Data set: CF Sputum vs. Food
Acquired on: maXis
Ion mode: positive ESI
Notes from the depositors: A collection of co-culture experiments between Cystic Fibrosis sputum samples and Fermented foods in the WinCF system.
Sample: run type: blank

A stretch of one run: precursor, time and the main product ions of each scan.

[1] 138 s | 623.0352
Mass	225.9649	245.9732	250.9394	283.1419	287.9486	318.0672	321.8682	341.2415	344.8791	358.9403	375.8716	392.9252	406.9535	414.9806	420.8811	430.7584	440.8086	452.7748	463.8603	477.0055	479.9623	484.9397	495.9936	506.9126	517.6970	527.3572	532.8355	533.8868	535.5507	540.0137	548.6669	560.0397	623.0288
intensity	42	44	31	32	49	41	50	36	26	44	41	48	35	40	28	68	30	41	49	32	46	25	22	41	42	42	40	29	58	58	35	33	100

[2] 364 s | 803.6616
Mass	97.1043	149.0362	184.0726	185.0764	185.1143	194.0832	339.2869	353.2610	354.3079	372.9367	375.0202	388.0425	410.2964	412.8492	418.2506	421.1583	432.8234	443.1143	445.9483	469.8904	471.2832	487.0955	493.4511	502.0858	509.2871	559.8654	566.7534	574.8316	590.7777	609.2606	657.3042	660.6005	662.6126	687.9457	768.1155	803.6548
intensity	12	12	100	21	10	14	9	11	9	10	9	10	9	13	17	10	11	10	9	9	9	14	14	11	11	12	13	11	13	12	9	10	12	10	9	19

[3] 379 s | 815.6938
Mass	123.9375	125.0042	167.0669	184.0730	185.1007	187.0612	208.0004	264.2662	266.9533	292.0782	313.2039	318.3080	410.1634	411.0737	418.0228	500.0610	551.5009	553.0986	559.0376	563.1765	603.5673	624.2822	630.4860	632.1093	633.5836	633.8396	634.3502	634.6010	638.9143	650.9134	655.3788	661.0141	662.9626	675.6545	796.6315	813.5576
intensity	10	14	10	100	11	11	21	14	10	10	13	10	11	10	10	11	16	12	11	13	11	13	10	11	14	11	10	10	12	11	12	10	11	13	10	15

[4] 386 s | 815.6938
Mass	86.0957	104.1118	125.0030	154.0847	173.0367	184.0732	184.1285	185.0790	204.0899	208.0032	216.1035	250.1685	252.2668	279.1954	282.1793	336.9185	352.9399	370.3731	443.9442	452.9566	457.2736	503.0931	518.8962	523.1385	530.9833	533.1475	604.6671	618.5991	627.5305	633.5877	634.5949	678.0341	726.5273	801.9598	813.5073	815.6903
intensity	6	6	7	6	7	100	8	9	6	12	5	6	11	7	6	6	7	8	6	6	6	7	8	6	5	6	6	6	5	5	11	5	5	5	8	6

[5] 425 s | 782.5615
Mass	113.0942	142.9379	146.9838	159.1118	164.9202	169.1030	179.1722	184.0743	212.1795	275.2007	313.8025	322.2605	352.2791	371.1616	382.3116	396.8317	399.1794	415.1749	467.2399	479.3309	492.7141	499.0173	508.2649	514.3463	533.4963	564.2482	569.2265	573.3885	574.4744	579.5692	607.5887	610.7188	694.3632	721.4728	780.5947	782.5667
intensity	18	12	26	14	12	15	16	100	13	16	14	11	16	13	17	13	14	12	19	12	14	15	14	15	12	11	13	15	16	14	12	11	12	12	12	25

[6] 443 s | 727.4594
Mass	173.0996	180.9061	184.0716	204.0872	227.1169	248.2093	267.2786	296.3372	301.1472	306.2742	307.3292	335.2240	336.1311	336.2624	339.2951	344.1856	347.2237	354.1624	363.3035	375.2401	391.2801	417.3450	427.2466	445.0719	457.3207	491.1626	492.8469	513.1348	574.5511	589.5641	605.5722	612.5924	627.6254	631.5806	713.6832	727.4534
intensity	14	15	36	16	14	12	18	15	11	14	12	13	26	14	15	13	14	12	19	12	11	14	12	13	14	13	15	12	17	16	12	12	13	14	13	100

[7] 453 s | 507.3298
Mass	123.1156	129.1067	133.0988	140.0347	140.0700	147.0865	155.0730	164.9284	164.9616	184.0770	195.1729	213.0836	227.1284	237.1129	243.0480	243.1781	250.8351	257.8282	266.7714	280.2622	301.1397	313.0596	322.9171	334.0564	349.2669	363.0679	381.1892	389.2726	407.2039	437.3175	460.1212	487.3715	491.3334	491.7742	505.2617	507.3265
intensity	19	14	20	15	12	16	13	20	21	18	14	14	14	13	14	13	17	12	12	12	18	19	15	14	18	17	14	17	18	17	16	12	13	13	14	100

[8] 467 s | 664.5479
Mass	111.1180	135.0786	142.1198	160.8492	184.0747	253.2783	264.2677	265.2745	282.2809	293.2110	319.2616	321.2387	321.2753	322.2447	323.2205	323.2452	324.2622	329.1269	350.2713	355.2442	363.2049	365.1015	365.2725	365.3143	366.2969	367.2999	367.3240	368.3053	406.2522	502.4944	503.5054	520.5125	521.5110	646.5854	649.6218	661.5722
intensity	7	7	6	6	7	7	25	11	9	6	6	65	7	8	17	6	6	6	9	6	6	6	7	6	100	26	15	10	7	8	12	6	7	7	8	6

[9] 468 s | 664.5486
Mass	123.1223	162.0440	186.0765	208.1508	233.2234	252.2639	253.2748	264.2675	265.2656	281.2684	282.2807	286.3114	312.2515	321.2404	322.2355	325.2039	335.2312	345.2001	349.2647	352.2716	363.2824	364.2888	365.0822	365.2325	365.2730	366.2964	367.3053	367.3404	407.2741	496.1970	497.2293	502.4901	520.5005	521.5081	600.4949	600.6021
intensity	11	11	12	14	12	15	11	46	22	14	15	11	11	99	23	11	11	13	12	10	16	11	12	12	11	100	45	12	10	10	12	15	17	21	10	10

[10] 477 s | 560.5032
Mass	95.0855	105.0427	124.0903	130.8314	132.9936	135.1154	152.1463	160.9550	164.9208	169.1055	184.0707	212.0867	229.1071	235.1642	236.0979	250.0960	279.0923	280.1925	291.1990	291.2289	292.2331	293.2099	301.1365	301.1813	303.1526	304.2615	305.2412	307.1824	312.1741	321.2418	322.2505	361.2712	434.2346	438.1121	539.5368	560.5009
intensity	18	12	13	15	17	13	14	12	12	18	16	12	15	13	15	12	12	12	13	21	17	12	12	14	12	13	17	12	11	13	25	15	13	14	14	100

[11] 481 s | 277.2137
Mass	83.1080	93.0396	95.0874	105.0691	121.0317	128.0608	135.0737	149.0231	150.0229	151.1132	158.0627	161.0986	163.1132	166.8896	177.1661	179.1055	184.0851	192.0391	193.1315	196.0959	201.0538	230.1069	260.1378
intensity	4	15	9	14	10	11	11	100	19	12	11	11	9	9	9	5	7	6	15	9	14	11	9

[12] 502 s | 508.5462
Mass	97.1044	121.1059	132.1005	135.1248	141.1569	148.1180	151.1086	157.0699	172.1750	176.1598	193.1071	199.0945	199.9368	223.1115	227.1019	235.1736	240.2578	256.2638	263.1705	270.3127	280.2661	283.2524	293.2416	321.2429	374.2780	375.2632	381.1624	391.2682	392.4369	423.4708	441.2888	489.3272	493.5512	494.8126	506.4474	508.5446
intensity	12	7	9	9	7	10	7	10	9	8	9	9	8	10	8	9	8	9	10	13	8	7	9	8	8	10	8	8	7	8	10	8	8	10	7	100

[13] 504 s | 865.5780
Mass	83.0845	118.0885	121.0992	127.0573	168.9763	184.0690	186.0732	204.0922	247.2404	264.2727	277.1099	282.2827	324.1594	326.1509	328.3805	329.2440	331.1882	347.2084	366.1342	366.2096	380.1726	478.4085	495.5639	560.5034	561.5114	601.5151	602.5115	603.5375	604.5350	605.5499	606.5499	607.5475	664.6478	808.5986	862.5666	863.3990
intensity	25	16	17	15	18	20	17	38	19	18	14	28	17	14	19	16	15	15	15	18	16	15	24	15	24	20	16	68	38	100	31	18	17	15	16	16

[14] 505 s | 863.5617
Mass	99.0831	160.0360	164.0110	184.0708	185.0772	186.0814	204.0840	236.9726	271.2649	318.2873	323.1036	323.1747	323.2255	327.3731	338.2958	382.1411	392.3352	411.3768	449.3470	461.3125	507.3382	508.5926	560.4968	561.4954	562.5117	601.5115	603.5370	604.5404	605.5492	606.5497	649.6473	655.6090	666.6284	675.6292	680.6540	844.7413
intensity	15	14	15	30	16	26	57	14	18	15	16	14	20	13	24	14	20	20	17	16	14	17	34	19	14	19	100	20	65	46	13	17	15	26	19	14

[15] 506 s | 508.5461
Mass	111.0679	153.0897	164.0646	180.0517	184.0735	186.0761	201.0884	233.0996	249.1451	251.1036	253.1395	253.2660	254.2888	255.2978	256.2675	257.1210	257.1465	258.2697	270.3262	277.7066	282.3151	321.2522	333.1788	335.2575	345.0196	349.2755	366.1359	381.1862	428.3573	439.3624	447.3156	447.4071	461.3216	506.1172	506.5197	508.5466
intensity	10	12	15	10	11	13	10	9	9	9	12	9	19	17	20	10	10	8	10	9	10	9	10	11	10	8	12	10	9	12	12	9	9	9	14	100

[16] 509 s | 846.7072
Mass	85.1026	86.0920	125.0000	149.1334	183.7754	184.0737	185.0748	186.0791	204.0882	252.2619	264.2685	282.2879	283.9974	292.3062	307.1535	311.1393	314.0986	319.3200	379.9408	384.4292	397.3749	494.5428	561.5054	562.5026	577.5193	644.6383	648.6267	659.5840	661.6144	662.6138	663.6049	666.6393	667.6442	684.6622	685.6465	844.5966
intensity	7	5	11	6	10	100	8	6	7	6	7	6	6	10	6	5	7	7	5	6	8	6	17	7	8	9	5	7	21	11	5	17	8	18	10	6

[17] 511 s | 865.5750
Mass	123.1135	137.1309	138.0589	149.1311	173.1386	181.1198	184.0721	204.0880	205.0838	267.2609	325.1789	326.0972	326.2462	327.1966	327.2512	331.2614	341.3089	368.1461	501.1955	520.5031	537.4521	538.5817	560.4948	561.5072	564.4911	573.2886	603.5343	604.5454	605.5488	606.5521	607.5577	608.5739	676.6371	681.6709	685.6745	721.6223
intensity	19	19	16	17	18	19	58	29	20	16	19	19	17	18	21	21	18	16	16	20	19	18	21	42	16	17	100	48	88	71	23	16	20	16	19	23

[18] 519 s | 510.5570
Mass	83.0828	88.0787	97.1024	107.0468	108.0838	116.1031	118.0734	132.1055	140.0678	181.0770	204.0808	219.1208	239.0485	254.2925	255.1893	258.2803	270.2765	274.2847	282.3169	283.2621	284.2950	285.2193	294.0520	295.1991	301.1413	333.2070	339.2173	365.1657	373.1632	375.2474	375.2936	490.5587	491.9024	508.3373	508.5491	510.5567
intensity	11	16	12	11	10	10	10	9	10	11	13	12	10	12	9	18	11	11	11	11	19	10	12	9	13	10	9	12	13	10	10	12	10	10	74	100

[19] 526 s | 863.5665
Mass	111.1137	118.9086	133.0839	138.0542	163.1489	184.0714	185.0797	204.0858	211.2365	221.1327	229.0800	237.2233	268.0035	283.0129	283.9964	305.1581	323.1510	324.1473	325.2688	494.5686	520.4989	560.4993	561.5050	562.5038	562.5511	601.5139	602.5253	603.5358	604.5397	605.5495	605.5933	606.5433	675.6342	698.6753	700.6337	861.5455
intensity	13	13	12	15	13	50	14	14	15	13	13	12	13	16	19	13	14	19	29	14	17	62	36	19	13	17	15	100	33	48	19	16	17	14	14	16

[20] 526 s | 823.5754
Mass	89.0589	126.0600	168.0628	177.1266	184.0742	185.0714	204.0884	213.1128	264.2677	268.1545	279.2384	281.1050	282.1700	283.1551	287.2361	289.1741	366.1352	401.3003	458.3877	483.2381	494.5712	520.4971	523.5749	524.4258	565.5142	566.5499	576.4961	580.5409	593.5591	630.6050	648.6234	654.3160	666.3915	666.4787	685.6327	823.5751
intensity	14	16	13	14	100	13	12	16	27	18	16	13	18	12	15	16	12	12	14	16	14	23	14	13	38	12	15	13	14	15	16	16	16	14	14	33

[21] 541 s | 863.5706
Mass	126.0513	167.1804	184.0741	204.0913	204.1186	207.1257	247.2440	260.7321	264.2693	265.2703	267.2836	283.9990	301.2716	316.6936	319.2670	323.1839	325.1684	495.5580	521.5084	535.4686	551.4789	560.4498	560.4993	561.5075	577.5178	577.5620	583.3281	601.5103	603.5353	604.5353	605.5548	605.6020	675.5916	681.6553	698.6782	766.5421
intensity	19	15	34	23	17	15	18	18	25	19	22	16	15	17	16	23	16	16	15	18	20	15	30	24	20	17	16	31	100	66	36	17	15	16	15	16

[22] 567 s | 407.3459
Mass	104.1036	121.0665	123.1290	124.0903	124.9999	131.0862	133.0989	141.1332	174.1209	184.0714	186.0784	190.1269	221.1530	235.2070	242.0854	245.0636	245.2286	253.1990	257.2224	259.2412	264.0673	264.2674	265.2759	276.1347	315.2796	345.2740	351.3619	359.2151	360.3274	361.3075	365.2988	375.3668	389.1989	405.2108	405.2595	405.2943
intensity	12	10	10	11	11	11	11	10	9	100	9	9	10	10	9	9	11	9	10	14	11	36	9	9	10	9	9	10	10	9	10	10	9	13	15	16

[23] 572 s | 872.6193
Mass	126.0555	184.0729	221.1382	227.1946	268.0035	288.1003	298.1224	305.1018	306.9770	323.1114	323.1483	324.1903	325.1173	329.3719	333.2424	335.1757	335.2156	365.1220	380.1679	397.1855	398.1950	493.3319	494.5669	522.5880	533.2418	545.3519	577.5275	592.2571	593.2689	616.4551	687.6217	688.6418	870.5970	870.6165	870.7010	872.6186
intensity	17	32	15	15	16	16	15	44	16	76	16	19	16	20	18	24	16	17	23	24	18	16	31	16	17	15	15	20	26	17	21	19	21	27	16	100

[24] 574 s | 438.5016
Mass	95.0838	101.0656	109.0989	111.0782	121.0665	123.0783	123.1159	135.1202	137.1286	148.0744	155.9806	163.0131	164.1178	173.0995	174.0633	186.2168	189.1224	190.0941	199.1422	205.0965	226.0934	226.2459	240.0147	242.2897	254.2789	266.0872	269.1928	270.1950	270.3127	307.1339	352.1562	365.2268	393.2603	404.9831	436.3295	438.5038
intensity	16	15	11	15	11	12	14	20	12	16	12	12	12	15	15	11	12	13	11	13	19	11	11	12	11	15	11	13	11	11	12	14	12	12	11	100

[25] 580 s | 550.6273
Mass	102.0892	124.0791	174.1496	184.0743	189.1221	191.0927	215.1779	220.9813	252.2538	254.2626	259.1321	264.2690	268.3027	270.2777	271.2870	296.3263	298.3158	307.2700	310.2872	311.1036	311.2932	405.3705	417.3685	435.4116	442.3497	488.7900	503.3734	505.3064	505.5835	506.3836	530.5145	547.4012	548.4473	548.5079	548.5695	550.6252
intensity	15	13	13	13	12	14	20	13	14	18	17	39	12	36	17	13	15	14	24	15	46	15	13	15	13	12	12	12	13	19	14	13	13	24	18	100

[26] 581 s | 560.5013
Mass	95.0835	129.1406	131.0337	149.0967	165.0892	177.1158	179.1081	183.1316	184.0741	189.0838	228.2892	234.1166	241.1797	252.2664	262.2584	264.2647	282.2090	289.1434	290.2870	291.2226	306.2213	321.1406	385.3410	432.3971	437.3424	469.3945	513.4084	517.3706	518.3884	523.4835	525.2131	525.3908	557.5754	558.4008	558.5391	560.5004
intensity	5	5	6	5	5	7	6	6	6	5	6	5	6	9	7	5	6	6	7	6	6	6	5	5	6	5	11	5	5	5	6	6	5	6	5	100

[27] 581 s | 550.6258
Mass	79.0523	100.0727	125.0842	140.1406	186.0972	202.0981	203.1762	203.2272	223.1110	234.1500	238.1516	239.2327	242.2924	264.2578	265.2476	270.2781	273.2582	282.3125	298.3194	309.2910	311.3009	347.1637	351.3503	467.2092	492.5585	493.5522	494.5861	503.3736	503.4760	508.5423	509.5378	532.5471	534.5662	547.2144	548.2424	550.6276
intensity	14	12	10	8	8	9	11	11	8	10	9	10	9	13	9	8	11	12	8	13	22	8	9	9	8	13	8	12	8	10	9	9	9	9	9	100

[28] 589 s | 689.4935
Mass	81.0658	85.1024	123.1178	153.1311	159.0690	165.1634	184.0766	185.0871	186.0267	207.1052	221.0493	227.1240	264.2698	269.1761	297.1429	301.2260	315.8373	333.2685	337.2503	397.2144	465.2436	465.3465	494.5686	522.6289	543.3016	551.5063	577.3810	587.3130	599.2238	629.3335	658.6295	673.8524	686.5292	686.6561	687.4254	689.5000
intensity	14	14	14	13	12	14	13	15	13	19	12	12	25	14	16	13	15	15	13	14	12	13	12	12	14	14	27	12	16	13	12	14	13	12	15	100

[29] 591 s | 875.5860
Mass	89.9805	124.0881	179.1535	184.0750	228.2053	261.1149	268.0424	283.9964	305.1034	311.2651	323.1083	324.1219	351.2052	406.3679	435.2500	471.1018	471.7880	483.5331	510.5706	515.4647	533.2419	534.2700	549.5002	593.2703	594.2798	595.2745	688.6285	700.4679	703.4471	760.5905	815.5562	815.6000	871.5750	872.5856	873.6321	875.5830
intensity	6	5	5	10	7	6	7	10	6	6	13	21	6	6	6	12	6	6	7	6	8	8	6	11	6	9	10	7	9	8	8	6	17	45	10	100

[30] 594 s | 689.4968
Mass	89.8900	148.0913	167.0696	179.0658	184.0714	193.2229	197.1079	229.0349	239.0537	241.0559	282.2827	283.2521	292.2992	313.2780	365.2379	389.3396	394.3369	412.4776	414.3125	415.2355	419.2024	433.3363	465.2629	465.3082	485.4035	500.1546	548.5176	549.3187	552.5287	553.4168	574.5547	577.3754	686.5547	686.6697	687.6031	689.5001
intensity	15	13	11	12	39	14	11	12	27	11	15	13	12	13	14	13	12	12	16	12	13	11	13	13	12	11	11	12	16	12	12	28	11	11	13	100

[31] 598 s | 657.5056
Mass	95.0293	97.1042	110.0726	117.0947	118.0863	123.0803	128.1531	161.1138	180.0832	204.1180	221.2266	226.1439	247.1682	262.2196	264.2664	265.2556	267.1221	280.2650	305.2279	309.2902	317.2038	338.3426	357.3485	373.2436	393.2754	416.2525	427.2376	431.2117	472.4227	483.3819	621.5385	636.4996	636.6902	654.6511	655.3430	657.5055
intensity	12	12	12	14	25	12	12	14	12	12	13	17	17	13	24	13	16	13	12	12	30	14	12	15	16	14	12	12	12	12	15	13	18	17	13	100

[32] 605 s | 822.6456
Mass	89.0573	105.0675	121.1039	133.0855	146.9810	164.0036	165.0898	184.0734	185.0756	186.0847	243.2162	254.2825	264.2677	264.3072	289.2053	295.2675	306.1598	333.2079	340.2954	347.2945	389.2818	444.2383	603.5398	607.4418	616.6025	628.6017	646.6237	670.6179	688.6514	734.5934	757.5434	761.5957	766.5732	819.6756	820.5033	822.6395
intensity	7	6	6	8	6	6	6	100	18	7	8	7	12	6	6	6	6	6	6	6	6	6	6	9	6	15	12	6	6	7	6	8	9	7	6	52

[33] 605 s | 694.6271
Mass	96.0886	101.0658	111.0386	111.0867	117.0908	135.0650	154.1245	184.0787	212.2147	227.2071	264.2695	267.2108	300.1446	301.1338	312.3260	316.3260	320.3408	381.1552	391.3593	454.4992	517.3408	530.5173	551.5400	568.2654	583.7126	589.5815	609.5614	610.4107	631.5996	652.5813	690.5358	691.5110	691.6403	692.5206	692.6207	694.6273
intensity	13	13	14	13	18	17	16	26	16	14	15	13	15	16	15	15	19	16	14	14	17	16	14	15	14	15	15	14	15	17	13	77	22	58	15	100

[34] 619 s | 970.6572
Mass	108.0858	184.0691	184.0988	204.1577	205.1134	207.1254	228.2024	255.2305	269.0948	372.1795	418.1815	419.1984	433.1833	436.2295	437.1849	437.2198	438.2038	448.3779	474.2357	479.1915	492.2464	493.2757	512.3196	576.2479	595.9539	613.3447	659.4005	678.0027	691.4956	756.5242	782.2170	782.6038	904.7695	910.7531	956.7181	970.6583
intensity	10	9	12	14	14	10	11	9	13	15	9	11	9	9	9	16	13	10	10	10	13	13	11	14	15	11	12	17	10	11	10	13	10	11	10	100

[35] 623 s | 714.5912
Mass	75.0240	86.0937	109.1008	118.0863	124.9987	125.0909	131.0713	166.0946	167.0900	169.0460	184.0731	185.0701	185.7855	192.1081	194.1191	213.0750	227.2004	231.1243	241.0666	259.0849	265.1797	339.2793	412.2553	413.2569	428.2774	445.3857	499.4077	548.2803	575.5090	577.5165	582.1125	621.4742	677.5158	711.4338	711.5832	712.6232
intensity	5	4	4	4	4	4	4	4	4	4	100	5	4	4	4	5	4	5	11	4	4	4	4	5	4	4	4	4	18	24	4	5	5	7	6	4

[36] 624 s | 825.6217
Mass	122.1053	123.1191	125.0010	162.9558	184.0726	199.1867	201.0031	207.0994	219.0853	247.2402	252.2694	261.1487	264.2712	265.2443	282.2741	289.2482	306.0057	311.2929	316.2789	393.2162	557.3137	607.5536	629.6057	630.6177	646.6146	657.4003	686.6125	687.6367	749.5181	766.5504	766.6004	780.5825	808.6781	809.6440	822.6332	823.6393
intensity	6	6	5	6	100	5	5	5	6	5	9	5	19	5	6	6	6	7	7	6	6	5	7	15	11	6	5	8	6	7	7	6	8	5	17	20

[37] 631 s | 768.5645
Mass	95.0858	146.9814	164.0063	184.0735	185.0845	207.0985	217.0852	233.0833	251.0968	264.2718	276.1281	279.0859	280.0939	294.1385	297.0992	298.1041	322.1998	353.1618	424.2596	442.2944	563.5449	592.5532	599.4946	615.7199	625.5498	627.5309	628.5441	629.5576	630.5507	630.6063	631.5608	709.5166	724.4938	754.6223	766.5414	768.5582
intensity	10	20	20	100	14	21	13	13	15	21	11	41	26	11	29	16	11	12	11	18	11	14	13	10	15	36	17	17	11	10	12	12	13	14	14	17

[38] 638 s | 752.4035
Mass	89.0607	113.1236	139.1515	146.9818	149.1354	176.1276	184.0725	185.0755	205.1216	212.1009	272.2666	333.2427	337.2645	367.2001	367.3182	387.2856	441.3669	556.5486	573.4965	607.5814	611.5382	630.2656	645.4368	696.8363	697.4703	702.1778	709.0792	709.3796	709.4573	710.3827	710.8959	711.3765	712.3852	713.3852	731.6354	750.6494
intensity	6	7	6	12	6	6	100	12	6	7	7	6	6	6	6	6	6	6	6	6	8	6	8	6	6	6	10	69	8	30	6	43	24	8	6	8

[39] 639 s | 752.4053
Mass	86.0949	101.0695	132.1032	150.1400	158.0904	166.0486	175.1006	184.0725	185.0760	186.0800	222.2303	278.1413	292.2482	311.2933	361.1882	361.2765	453.3711	479.3743	494.3744	508.5740	573.4850	613.5542	661.2700	696.5316	697.5350	709.3797	709.5760	710.3848	711.3790	712.3774	713.3810	719.6531	739.5241	749.5878	749.6385	750.6516
intensity	7	7	7	9	7	7	8	84	15	15	8	9	7	7	8	7	8	8	11	7	7	9	7	7	7	100	10	51	49	28	15	8	7	10	11	7

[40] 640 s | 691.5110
Mass	86.0956	113.0984	118.0884	124.0836	127.1469	133.0896	152.0800	157.1220	175.0978	184.0717	197.1245	227.1959	241.0672	281.1248	297.1447	347.1897	353.3205	384.3116	466.5307	467.3640	480.5263	511.6130	529.4767	551.5013	577.3770	578.3657	579.3870	580.3846	591.0672	687.6584	688.6857	688.8317	689.4950	689.5881	689.6249	691.5083
intensity	7	7	8	9	6	8	7	7	6	6	8	7	6	6	7	6	6	6	7	7	8	6	6	18	9	11	21	8	8	11	6	7	36	11	9	100
